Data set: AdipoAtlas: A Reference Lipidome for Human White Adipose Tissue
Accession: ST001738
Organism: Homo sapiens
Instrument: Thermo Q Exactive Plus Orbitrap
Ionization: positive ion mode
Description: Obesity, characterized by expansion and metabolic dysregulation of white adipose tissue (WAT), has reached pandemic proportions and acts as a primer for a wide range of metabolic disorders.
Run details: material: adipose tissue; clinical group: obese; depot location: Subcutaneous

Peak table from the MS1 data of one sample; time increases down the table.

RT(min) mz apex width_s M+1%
2.67 860.594 1.9e5 9 -
2.67 156.113 1.9e5 8 -
2.68 203.139 1.0e6 11 -
2.68 302.306 7.5e5 8 21
2.68 293.191 5.7e5 4 44
2.68 599.748 2.3e5 13 -
2.68 384.582 2.0e5 9 112
2.69 270.279 1.9e6 6 28
2.69 208.005 1.0e6 4 -
2.69 323.974 5.0e5 3 -
2.69 258.979 4.4e5 4 -
2.69 175.098 4.3e5 16 -
2.69 847.080 3.0e5 7 -
2.69 473.411 2.9e5 4 -
2.69 576.064 2.6e5 11 -
2.69 390.733 2.1e5 4 -
2.69 243.136 2.1e5 13 -
2.69 245.151 2.0e5 13 -
2.69 215.104 2.0e5 11 -
2.69 166.098 2.0e5 11 -
2.69 209.103 1.9e5 14 -
2.69 203.104 1.9e5 9 -
2.69 150.103 1.9e5 13 -
2.70 399.246 7.9e5 6 39
2.70 254.175 7.1e5 4 -
2.70 289.287 3.5e5 6 -
2.70 431.630 2.9e5 5 -
2.70 249.219 2.9e5 3 -
2.70 659.445 2.6e5 13 -
2.70 251.064 2.2e5 9 -
2.70 372.251 2.2e5 10 -
2.71 414.337 1.7e6 3 32
2.71 231.021 8.5e5 8 -
2.71 154.985 6.1e5 7 -
2.71 310.272 3.6e5 5 -
2.71 233.054 2.8e5 8 -
2.72 249.031 9.4e5 9 -
2.72 368.226 8.6e5 8 29
2.72 189.994 6.8e5 9 -
2.72 264.196 5.1e5 3 -
2.72 256.264 3.5e5 8 -
2.72 409.153 3.2e5 5 -
2.72 288.279 2.9e5 8 -
2.72 672.453 2.8e5 8 76
2.72 248.994 2.8e5 10 -
2.72 300.008 2.1e5 4 -
2.72 314.305 2.1e5 8 -
2.73 362.759 1.6e6 5 44
2.73 280.227 7.9e5 4 -
2.73 202.109 4.0e5 12 -
2.73 238.063 3.0e5 4 -
2.73 267.042 3.0e5 9 -
2.73 247.108 2.4e5 6 -
2.74 242.175 1.5e6 5 39
2.74 244.227 4.3e5 7 -
2.74 294.089 1.9e5 4 -
2.74 226.015 4.3e5 9 -
2.75 224.114 5.9e5 5 -
2.76 288.302 2.0e5 7 -
2.77 480.353 3.9e5 7 30
2.77 316.212 3.0e5 7 -
2.77 485.309 2.0e5 6 -
2.78 614.424 2.2e5 12 59
2.79 292.248 7.5e5 4 21
2.79 276.196 2.1e5 95 -
2.82 153.114 1.4e6 5 -
2.82 382.347 3.1e5 8 30
2.82 206.140 2.9e5 3 -
2.83 637.469 3.4e5 9 66
2.84 214.084 3.2e5 10 -
2.86 186.113 6.5e5 34 -
2.87 212.118 2.6e6 4 16
2.87 192.113 5.7e5 5 -
2.89 400.248 1.9e5 13 -
2.90 221.170 6.4e5 9 -
2.90 290.269 5.6e5 8 -
2.90 214.084 3.6e5 11 -
2.91 312.253 4.1e5 18 24
2.91 326.269 2.6e5 13 -
2.93 214.095 3.3e5 9 -
2.93 163.133 3.3e5 181 -
2.94 183.102 2.5e5 7 -
2.95 318.279 6.9e5 4 25
2.95 374.263 3.9e5 5 25
2.95 152.107 2.1e5 6 -
2.96 298.238 3.3e5 22 -
2.96 206.140 2.4e5 6 -
2.97 165.114 9.2e5 8 7
2.98 233.151 2.2e5 6 -
2.99 284.222 6.2e5 30 -
3.02 204.125 3.2e5 17 -
3.02 174.113 2.6e5 38 -
3.02 206.140 2.2e5 3 -
3.03 347.209 2.1e5 10 -
3.04 242.175 6.7e5 8 44
3.04 201.002 1.9e5 6 -
3.05 362.759 6.8e5 6 42
3.06 357.698 2.1e5 8 -
3.06 355.220 1.9e6 10 33
3.06 214.095 2.8e5 11 -
